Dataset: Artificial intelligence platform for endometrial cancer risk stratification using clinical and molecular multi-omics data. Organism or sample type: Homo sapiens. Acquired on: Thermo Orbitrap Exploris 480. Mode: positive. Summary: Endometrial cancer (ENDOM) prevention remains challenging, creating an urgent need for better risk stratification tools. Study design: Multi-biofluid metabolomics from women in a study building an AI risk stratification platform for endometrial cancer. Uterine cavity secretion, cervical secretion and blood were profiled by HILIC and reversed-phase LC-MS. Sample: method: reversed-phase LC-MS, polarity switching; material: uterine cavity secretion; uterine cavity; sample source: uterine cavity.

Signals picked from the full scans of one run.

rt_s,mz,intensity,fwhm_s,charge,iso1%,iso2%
10,70.013,1.1e6,7,-,-,-
12,600.468,1.3e6,3,1,32,-
12,556.442,1.3e6,3,1,32,-
12,644.494,1.2e6,3,1,41,-
12,512.415,9.7e5,3,1,32,-
12,688.520,8.9e5,3,1,37,-
12,732.547,6.1e5,3,-,-,-
12,496.340,5.3e5,3,-,-,-
18,90.948,9.5e5,32,-,-,-
21,98.975,1.0e7,7,-,-,-
24,72.937,1.0e6,11,-,-,-
29,70.013,1.2e6,8,-,-,-
29,98.975,1.0e7,10,-,-,-
29,81.070,1.1e6,11,-,-,-
31,111.984,1.0e6,21,-,-,-
31,88.023,5.5e5,28,-,-,-
33,81.070,9.3e5,4,-,-,-
34,274.970,1.3e6,3,-,-,-
34,258.998,8.5e5,3,-,-,-
34,277.008,6.4e5,3,-,-,-
35,261.031,3.5e6,3,-,-,-
35,325.023,1.9e6,3,-,-,-
35,203.076,1.5e6,5,-,-,-
35,303.078,1.1e6,3,-,-,-
35,143.019,1.1e6,4,-,-,-
35,72.081,1.0e6,4,-,-,-
35,263.028,9.1e5,3,-,-,-
35,146.165,7.0e5,5,-,-,-
35,327.020,6.0e5,3,-,-,-
35,431.004,5.8e5,3,-,-,-
35,322.990,5.7e5,3,-,-,-
35,161.066,9.8e6,5,-,-,-
35,101.008,7.4e6,5,1,14,13
35,124.024,7.1e6,5,1,14,15
35,161.030,5.9e6,4,1,10,14
35,143.036,2.5e6,5,-,-,-
35,184.082,1.9e6,5,-,-,-
35,160.045,1.9e6,5,-,-,-
35,184.046,1.6e6,5,-,-,-
35,163.063,1.5e6,5,-,-,-
35,288.993,1.5e6,5,-,-,-
35,143.055,1.2e6,4,-,-,-
35,162.066,1.2e6,4,-,-,-
35,137.029,1.0e6,4,-,-,-
35,389.016,9.9e5,2,-,-,-
35,183.011,7.4e5,3,-,-,-
35,82.998,7.3e5,3,-,-,-
35,471.019,7.1e5,3,-,-,-
35,165.001,6.4e5,3,-,-,-
36,71.029,7.4e6,5,-,-,-
36,411.010,5.2e6,3,1,28,-
36,82.537,3.8e6,5,-,-,-
36,179.040,2.6e6,5,-,-,-
36,278.953,2.3e6,5,-,-,-
36,179.076,2.1e6,5,-,-,-
36,100.024,1.9e6,5,-,-,-
36,79.018,1.7e6,5,-,-,-
36,71.530,1.3e6,3,-,-,-
36,228.984,1.1e6,5,-,-,-
36,221.087,1.0e6,5,-,-,-
36,165.051,8.9e5,5,-,-,-
36,202.056,8.0e5,4,-,-,-
36,181.038,6.1e5,3,-,-,-
37,493.013,9.3e6,4,1,26,16
37,344.983,7.0e6,5,-,-,-
37,657.019,5.6e6,3,1,27,-
37,575.016,5.4e6,4,1,27,18
37,821.025,3.4e6,4,1,40,-
37,82.014,2.9e6,5,-,-,-
37,360.957,2.8e6,5,-,-,-
37,426.986,2.2e6,5,-,-,-
37,688.968,2.0e6,4,-,-,-
37,556.996,1.5e6,3,-,-,-
37,442.960,1.1e6,4,-,-,-
37,508.988,6.1e6,4,1,22,21
37,739.022,4.2e6,4,1,38,20
37,754.997,4.0e6,4,1,28,-
37,672.994,3.5e6,4,1,36,-
37,837.000,2.7e6,3,-,-,-
37,770.971,2.5e6,3,-,-,-
37,903.028,2.0e6,3,1,41,-
37,919.001,1.9e6,3,-,-,-
37,721.001,1.8e6,4,-,-,-
37,852.974,1.5e6,3,-,-,-
37,803.005,1.3e6,3,-,-,-
37,376.930,1.2e6,3,-,-,-
37,751.082,1.0e6,3,-,-,-
37,540.937,1.0e6,4,-,-,-
37,72.028,9.6e5,5,-,-,-
37,627.200,7.8e5,3,-,-,-
37,270.957,7.6e5,4,-,-,-
37,622.940,6.8e5,4,-,-,-
37,582.994,6.3e5,3,-,-,-
37,112.087,6.0e5,5,-,-,-
38,956.970,7.8e6,3,-,-,-
38,218.943,7.2e6,4,-,-,-
38,601.092,6.4e6,4,1,17,-
38,1038.973,5.3e6,3,-,-,-
38,355.083,5.1e6,5,1,14,-
38,1105.003,4.8e6,3,-,-,-
38,726.935,4.4e6,3,-,-,-
38,519.089,3.9e6,4,-,-,-
38,808.938,3.8e6,3,-,-,-
38,1089.029,3.8e6,3,-,-,-
38,890.940,3.7e6,3,-,-,-
38,590.991,3.5e6,4,-,-,-
38,683.095,3.4e6,4,-,-,-
38,524.962,3.2e6,4,-,-,-
38,84.081,2.9e6,5,-,-,-
38,587.076,2.8e6,3,-,-,-
38,169.095,2.7e6,5,-,-,-
38,765.097,2.4e6,3,-,-,-
38,116.071,2.1e6,4,-,-,-
38,606.966,1.9e6,4,-,-,-
38,93.669,1.7e6,3,-,-,-
38,77.221,1.7e6,3,-,-,-
38,84.558,1.6e6,3,-,-,-
38,138.938,1.4e6,5,-,-,-
38,1001.004,1.3e6,3,-,-,-
38,505.073,1.3e6,3,-,-,-
38,86.333,1.2e6,3,-,-,-
38,934.976,1.0e6,3,-,-,-
38,273.080,8.6e5,5,-,-,-
38,384.947,7.5e5,3,-,-,-
39,562.929,9.6e6,3,-,-,-
39,130.086,5.9e6,5,-,-,-
39,147.113,5.6e6,5,-,-,-
39,382.949,5.3e6,4,-,-,-
39,617.066,4.5e6,3,-,-,-
39,480.926,4.4e6,3,-,-,-
39,644.932,4.2e6,3,-,-,-
39,371.057,3.3e6,5,-,-,-
39,177.061,3.2e6,5,-,-,-
39,699.069,2.5e6,3,-,-,-
39,535.063,2.4e6,3,-,-,-
39,564.928,2.1e6,3,-,-,-
39,341.067,2.1e6,4,-,-,-
39,500.992,2.1e6,3,-,-,-
39,847.100,2.0e6,3,-,-,-
39,633.039,1.9e6,2,-,-,-
39,254.983,1.8e6,4,-,-,-
39,223.025,1.6e6,3,-,-,-
39,603.050,1.5e6,3,-,-,-
39,578.903,1.5e6,3,-,-,-
39,437.086,1.4e6,4,-,-,-
39,220.941,1.4e6,3,-,-,-
39,418.988,1.3e6,3,-,-,-
39,387.031,1.2e6,3,-,-,-
39,122.964,1.1e6,4,-,-,-
39,482.924,1.1e6,3,-,-,-
39,133.097,6.4e5,4,-,-,-
39,736.973,8.5e6,2,-,-,-
39,572.966,8.2e6,3,-,-,-
39,393.083,7.6e6,9,1,29,20
39,654.969,7.5e6,3,-,-,-
39,752.945,5.3e6,2,-,-,-
39,900.979,5.2e6,3,-,-,-
39,670.943,5.0e6,3,-,-,-
39,199.991,3.0e6,3,-,-,-
39,207.051,2.9e6,4,-,-,-
39,305.157,6.5e5,22,-,-,-
40,214.006,7.9e6,7,-,-,-
40,466.919,6.9e6,3,-,-,-
40,276.902,6.4e6,4,-,-,-
40,164.930,5.7e6,3,-,-,-
40,482.893,4.6e6,3,-,-,-
40,468.916,4.5e6,2,-,-,-
40,548.922,3.4e6,2,-,-,-
40,424.934,3.4e6,4,-,-,-
40,484.890,3.3e6,3,-,-,-
40,606.881,2.1e6,2,-,-,-
40,550.919,2.1e6,2,-,-,-
40,564.896,2.0e6,2,-,-,-
40,566.894,1.6e6,2,-,-,-
40,326.957,1.5e6,3,-,-,-
40,498.867,1.3e6,3,-,-,-
40,342.931,1.1e6,3,-,-,-
41,262.926,1.0e7,3,-,-,-
41,98.919,9.3e6,3,-,-,-
41,220.910,8.5e6,3,-,-,-
41,236.884,7.9e6,3,-,-,-
41,222.907,6.4e6,3,-,-,-
41,238.881,5.8e6,3,-,-,-
41,271.965,4.2e6,7,-,-,-
41,436.801,4.2e6,3,-,-,-
41,200.041,3.2e6,4,-,-,-
41,420.827,3.1e6,2,-,-,-
41,252.858,3.1e6,3,-,-,-
41,434.804,2.9e6,3,-,-,-
41,278.899,2.8e6,4,-,-,-
41,362.095,2.6e6,3,-,-,-
41,198.974,2.5e6,3,-,-,-
41,254.855,2.4e6,3,-,-,-
41,219.083,2.4e6,3,-,-,-
41,418.830,2.4e6,3,-,-,-
41,162.951,2.2e6,3,-,-,-
41,518.804,2.1e6,2,-,-,-
41,576.763,2.0e6,2,-,-,-
41,278.868,2.0e6,2,-,-,-
41,216.015,2.0e6,4,-,-,-
